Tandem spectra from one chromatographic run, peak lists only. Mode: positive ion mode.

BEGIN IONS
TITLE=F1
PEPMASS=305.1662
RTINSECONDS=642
135.053 100
185.849 69
197.826 78
217.892 71
226.951 78
238.903 82
292.975 80
303.177 86
END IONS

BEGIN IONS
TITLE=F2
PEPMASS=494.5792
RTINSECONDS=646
54.966 34
186.889 33
226.953 100
237.035 27
248.286 30
270.315 58
294.940 27
310.841 29
331.211 30
361.905 30
362.930 28
390.297 27
401.947 31
492.551 38
END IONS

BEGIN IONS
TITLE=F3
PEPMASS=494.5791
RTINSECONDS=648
110.067 9
133.064 12
147.118 11
226.951 100
242.290 11
243.179 15
270.315 11
411.157 9
424.435 9
452.488 11
455.313 11
491.257 10
491.312 17
492.557 17
END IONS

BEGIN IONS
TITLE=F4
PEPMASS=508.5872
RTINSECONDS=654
169.218 38
226.956 89
256.263 35
268.288 38
284.294 100
338.130 49
347.123 38
371.160 62
373.162 40
437.188 52
437.233 65
463.242 36
476.743 48
506.569 97
END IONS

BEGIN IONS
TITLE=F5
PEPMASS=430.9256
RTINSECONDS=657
127.148 10
158.964 32
184.890 21
226.950 100
299.087 9
311.287 12
311.315 11
371.199 9
374.261 10
428.212 12
428.463 10
428.723 8
429.251 16
429.314 26
END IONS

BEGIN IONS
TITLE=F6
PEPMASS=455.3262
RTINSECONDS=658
235.959 47
252.870 66
253.885 50
315.152 46
318.869 47
320.863 100
390.947 50
413.260 54
427.402 50
452.307 50
452.514 56
453.254 52
453.294 73
453.391 47
END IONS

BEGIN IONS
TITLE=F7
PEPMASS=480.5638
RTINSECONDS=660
107.966 14
127.142 15
149.022 15
183.024 15
256.259 17
256.297 30
311.259 17
415.272 14
434.354 18
440.352 18
441.293 100
442.296 20
446.357 18
478.500 17
END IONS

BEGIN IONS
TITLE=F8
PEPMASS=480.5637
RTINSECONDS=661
141.166 34
152.136 38
201.092 39
216.797 36
226.949 58
227.199 38
242.286 34
256.280 40
406.200 35
427.875 36
439.313 42
441.296 100
442.311 70
443.344 34
END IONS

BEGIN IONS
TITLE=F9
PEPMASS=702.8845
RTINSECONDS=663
158.962 31
226.951 66
228.954 8
346.914 7
362.927 47
430.913 100
431.919 14
494.569 7
498.899 19
566.889 20
669.960 8
698.975 10
699.476 8
700.248 7
END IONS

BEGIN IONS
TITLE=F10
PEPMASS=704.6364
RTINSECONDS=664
158.964 7
226.951 35
362.925 29
430.912 100
434.353 5
498.898 14
566.887 17
602.508 9
603.513 6
634.870 10
663.452 6
669.964 7
701.397 12
702.406 6
END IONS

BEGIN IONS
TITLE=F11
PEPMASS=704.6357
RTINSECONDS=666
158.961 28
226.949 87
294.936 18
362.925 44
378.296 15
430.912 100
431.916 18
448.366 18
498.903 28
566.885 16
602.509 47
603.514 23
669.959 22
701.384 17
END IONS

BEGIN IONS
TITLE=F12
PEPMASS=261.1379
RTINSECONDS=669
87.936 75
153.124 90
217.099 67
248.136 100
259.113 73
END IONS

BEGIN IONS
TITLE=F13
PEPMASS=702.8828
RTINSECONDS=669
158.965 18
226.951 77
257.158 12
294.942 13
362.927 27
405.286 11
430.916 100
498.904 21
518.458 16
547.728 13
566.890 22
602.517 23
669.472 12
699.415 11
END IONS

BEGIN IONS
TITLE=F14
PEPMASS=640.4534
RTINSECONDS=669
221.979 35
226.952 100
228.954 41
256.236 38
283.261 47
284.272 37
311.310 36
336.926 38
381.166 35
432.932 53
529.776 37
569.317 57
574.391 44
624.603 43
END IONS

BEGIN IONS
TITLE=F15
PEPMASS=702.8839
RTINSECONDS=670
158.963 45
226.950 100
243.222 11
265.963 11
362.920 13
401.253 10
401.937 13
430.913 59
432.916 12
498.907 20
566.886 27
602.514 33
698.985 16
699.477 15
END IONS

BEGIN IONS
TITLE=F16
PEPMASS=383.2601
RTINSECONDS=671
147.940 8
189.067 7
229.110 8
247.143 8
256.259 7
259.156 12
315.209 23
316.214 11
317.206 7
342.220 100
343.224 32
344.219 54
345.224 19
380.242 7
END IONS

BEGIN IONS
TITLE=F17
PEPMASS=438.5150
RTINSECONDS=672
158.961 44
173.020 31
201.128 25
226.946 26
280.155 26
290.139 27
371.160 100
372.165 36
375.305 28
387.690 31
409.705 27
421.414 26
435.342 42
436.139 29
END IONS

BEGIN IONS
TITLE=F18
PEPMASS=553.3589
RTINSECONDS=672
220.904 5
283.007 6
283.332 6
284.297 6
318.165 5
441.217 10
497.277 100
498.277 50
499.281 6
508.536 9
550.534 6
550.619 18
551.352 27
551.633 12
END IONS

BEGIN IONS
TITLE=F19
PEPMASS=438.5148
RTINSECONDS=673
123.941 33
170.112 29
173.023 30
184.887 38
214.256 84
254.872 29
284.294 61
301.052 31
334.309 34
344.702 30
371.162 100
373.985 30
428.361 31
436.078 38
END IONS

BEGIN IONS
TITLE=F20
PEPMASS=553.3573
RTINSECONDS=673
270.313 3
282.318 4
362.919 3
385.172 3
441.214 15
497.279 100
498.283 32
499.281 9
508.538 3
509.546 4
550.620 10
551.359 18
551.431 3
551.635 12
END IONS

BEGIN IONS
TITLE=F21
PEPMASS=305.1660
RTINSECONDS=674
149.020 54
172.988 61
235.134 57
238.912 54
247.131 55
247.168 74
278.207 52
303.145 100
END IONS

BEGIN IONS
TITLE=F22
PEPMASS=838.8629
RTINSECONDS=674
158.964 21
213.115 9
226.951 100
227.992 10
231.065 9
294.938 15
362.925 28
430.915 29
498.898 13
566.886 31
583.252 11
634.882 11
702.856 33
773.500 12
END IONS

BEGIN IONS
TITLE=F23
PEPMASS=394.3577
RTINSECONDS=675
134.096 100
155.082 23
158.965 41
195.128 23
210.125 41
226.953 33
238.162 27
271.079 23
308.229 23
322.253 53
323.260 74
362.186 40
380.064 26
392.685 29
END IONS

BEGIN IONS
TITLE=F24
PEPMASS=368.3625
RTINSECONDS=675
142.088 8
143.103 10
185.893 16
193.834 8
252.877 15
280.305 14
282.316 100
283.317 23
301.146 8
308.329 13
309.342 11
325.327 11
326.343 62
327.197 9
END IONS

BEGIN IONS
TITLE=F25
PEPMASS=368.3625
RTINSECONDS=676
158.962 10
176.934 12
197.982 10
282.314 100
283.317 29
283.966 8
308.328 42
309.335 22
312.313 8
312.338 12
319.847 9
324.326 10
326.342 82
327.340 20
END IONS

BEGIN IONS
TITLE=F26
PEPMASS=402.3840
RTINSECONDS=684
106.080 31
150.089 100
158.967 44
197.973 66
265.962 84
266.049 29
266.966 30
270.702 29
306.952 31
399.319 44
399.792 29
399.840 29
400.272 40
400.313 34
END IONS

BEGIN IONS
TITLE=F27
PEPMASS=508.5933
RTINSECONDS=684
162.838 52
226.949 48
242.283 59
257.270 65
270.912 48
306.900 48
387.319 54
390.853 60
395.818 63
438.225 49
453.783 67
469.321 75
505.306 49
505.351 100
END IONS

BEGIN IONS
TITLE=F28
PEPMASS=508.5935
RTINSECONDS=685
73.970 29
169.161 42
171.061 53
184.887 31
214.043 28
232.092 28
239.087 28
270.319 32
402.375 32
464.202 29
469.333 100
489.469 30
506.334 29
506.561 71
END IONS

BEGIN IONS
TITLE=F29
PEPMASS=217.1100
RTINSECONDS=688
104.997 72
114.995 76
215.089 100
215.129 76
END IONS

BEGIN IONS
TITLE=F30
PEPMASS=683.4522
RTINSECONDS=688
48.978 35
226.951 100
243.170 42
252.875 51
282.272 36
362.918 55
381.093 38
452.552 35
498.901 37
542.065 33
615.554 35
646.647 38
648.617 40
681.424 55
END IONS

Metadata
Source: Cyanobacteria
Instrument: maXis
Study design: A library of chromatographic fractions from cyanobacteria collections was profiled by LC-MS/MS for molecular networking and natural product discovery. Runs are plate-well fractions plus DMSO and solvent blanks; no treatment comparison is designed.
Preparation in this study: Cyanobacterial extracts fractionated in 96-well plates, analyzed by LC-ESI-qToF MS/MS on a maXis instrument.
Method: LC-ESI-qToF MS/MS, maXis
Study: Cyanobacteria
